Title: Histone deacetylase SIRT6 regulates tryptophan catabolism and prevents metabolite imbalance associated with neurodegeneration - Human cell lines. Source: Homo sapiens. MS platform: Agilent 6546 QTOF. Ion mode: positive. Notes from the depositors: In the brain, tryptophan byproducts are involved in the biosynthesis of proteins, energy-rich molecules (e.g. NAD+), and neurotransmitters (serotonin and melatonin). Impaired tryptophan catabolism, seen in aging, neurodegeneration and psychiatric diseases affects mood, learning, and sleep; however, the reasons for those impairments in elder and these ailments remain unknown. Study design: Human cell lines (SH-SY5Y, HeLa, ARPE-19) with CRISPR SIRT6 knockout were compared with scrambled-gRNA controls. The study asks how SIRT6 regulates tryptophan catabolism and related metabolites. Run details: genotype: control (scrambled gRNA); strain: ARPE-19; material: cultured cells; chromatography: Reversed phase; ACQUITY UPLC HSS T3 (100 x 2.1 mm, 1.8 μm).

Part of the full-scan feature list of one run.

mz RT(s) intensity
680.651 402 1.8e4
236.032 402 1.8e4
850.314 402 1.7e4
852.109 403 5.5e4
301.474 403 4.7e4
435.122 403 4.3e4
412.559 403 3.0e4
797.153 403 2.9e4
420.545 403 2.7e4
393.585 403 2.3e4
201.109 403 2.0e4
398.223 403 2.0e4
824.114 403 1.9e4
680.852 403 1.9e4
910.067 403 1.9e4
404.572 403 1.7e4
405.566 403 1.6e4
826.260 404 1.4e5
279.686 404 1.4e5
708.367 404 1.2e5
708.510 404 1.2e5
140.068 404 1.1e5
826.594 404 9.8e4
826.092 404 9.7e4
708.653 404 8.2e4
708.224 404 8.2e4
353.116 404 8.1e4
703.932 404 7.0e4
704.075 404 6.9e4
821.086 404 6.6e4
708.796 404 6.4e4
704.219 404 6.1e4
991.511 404 5.5e4
703.789 404 5.4e4
225.109 404 5.2e4
991.310 404 5.1e4
825.926 404 4.8e4
820.920 404 4.6e4
821.419 404 4.5e4
620.072 404 3.7e4
991.109 404 3.7e4
708.080 404 3.6e4
991.711 404 3.6e4
704.361 404 3.2e4
185.078 404 2.7e4
991.916 404 2.7e4
620.197 404 2.6e4
90.507 404 2.5e4
619.822 404 2.4e4
616.193 404 2.1e4
703.645 404 1.9e4
789.146 406 1.3e5
788.945 406 1.3e5
789.346 406 1.2e5
789.547 406 7.8e4
986.180 406 7.4e4
788.745 406 7.3e4
286.176 406 3.7e4
671.636 406 3.4e4
671.492 406 3.2e4
363.624 406 3.2e4
671.349 406 2.9e4
859.461 406 1.9e4
862.883 406 1.7e4
958.948 407 1.3e5
959.281 407 1.2e5
822.242 407 1.0e5
822.099 407 8.9e4
822.385 407 8.8e4
958.780 407 8.0e4
792.076 408 1.3e5
912.588 408 1.2e5
679.209 408 1.1e5
679.066 408 1.1e5
828.982 408 1.0e5
791.909 408 9.7e4
678.923 408 9.0e4
912.920 408 8.8e4
679.352 408 8.2e4
713.360 408 7.5e4
950.289 408 6.9e4
950.489 408 5.6e4
319.136 408 5.4e4
552.172 408 5.3e4
835.081 408 5.2e4
950.089 408 5.0e4
839.079 408 4.9e4
950.690 408 4.8e4
834.414 408 4.7e4
921.407 408 4.6e4
791.742 408 4.5e4
782.219 408 3.8e4
834.245 408 3.7e4
921.740 408 3.7e4
838.911 408 3.5e4
783.074 408 3.4e4
836.908 408 3.3e4
950.891 408 3.2e4
770.732 408 3.2e4
713.644 408 3.1e4
912.252 408 3.1e4
770.900 408 3.0e4
782.572 408 3.0e4
717.637 408 2.8e4
921.239 408 2.8e4
789.777 408 2.6e4
594.184 408 2.5e4
717.494 408 2.4e4
660.916 408 2.4e4
594.560 408 2.4e4
671.206 408 2.3e4
660.629 408 2.1e4
552.395 409 1.4e5
835.416 409 1.3e5
221.577 409 1.2e5
901.778 409 1.1e5
835.248 409 1.1e5
552.283 409 9.9e4
912.420 409 8.5e4
713.074 409 8.2e4
713.217 409 8.1e4
712.931 409 6.6e4
102.091 409 5.6e4
782.505 409 5.4e4
782.362 409 5.4e4
782.648 409 4.5e4
713.502 409 4.5e4
913.255 409 4.1e4
700.223 409 3.8e4
700.080 409 3.4e4
816.593 409 3.2e4
816.760 409 3.1e4
717.780 409 3.0e4
782.792 409 2.7e4
717.924 409 2.7e4
699.938 409 2.5e4
816.925 409 2.3e4
681.068 411 1.2e5
681.211 411 9.7e4
681.354 411 7.9e4
681.497 411 4.5e4
595.934 411 3.8e4
860.178 411 3.2e4
344.181 411 2.9e4
700.366 411 2.7e4
859.604 411 2.1e4
527.053 412 1.3e5
593.560 412 1.3e5
680.924 412 9.8e4
646.626 412 9.2e4
754.229 412 8.2e4
952.083 412 8.1e4
646.770 412 7.5e4
956.881 412 7.4e4
680.779 412 7.3e4
527.498 412 7.2e4
793.906 412 7.1e4
754.062 412 6.8e4
957.082 412 6.7e4
957.282 412 6.7e4
646.483 412 6.4e4
792.577 412 6.3e4
526.942 412 5.9e4
646.913 412 5.5e4
956.681 412 5.5e4
754.563 412 5.1e4
680.634 412 4.8e4
874.907 412 4.7e4
793.738 412 4.7e4
768.901 412 4.6e4
904.874 412 4.5e4
768.735 412 4.5e4
792.911 412 4.3e4
565.924 412 4.2e4
680.491 412 4.1e4
905.074 412 4.0e4
859.891 412 4.0e4
658.916 412 3.7e4
527.610 412 3.6e4
841.414 412 3.5e4
957.483 412 3.5e4
841.582 412 3.4e4
860.034 412 3.2e4
647.056 412 3.0e4
859.748 412 2.7e4
922.076 412 2.2e4
707.939 412 2.0e4
456.845 413 9.4e4
456.644 413 8.1e4
457.045 413 7.5e4
570.804 413 7.1e4
570.553 413 6.1e4
679.638 413 5.2e4
792.744 413 5.1e4
760.402 413 3.2e4
825.759 413 2.9e4
863.029 413 2.9e4
951.091 413 2.7e4
549.733 414 9.6e4
827.091 414 8.7e4
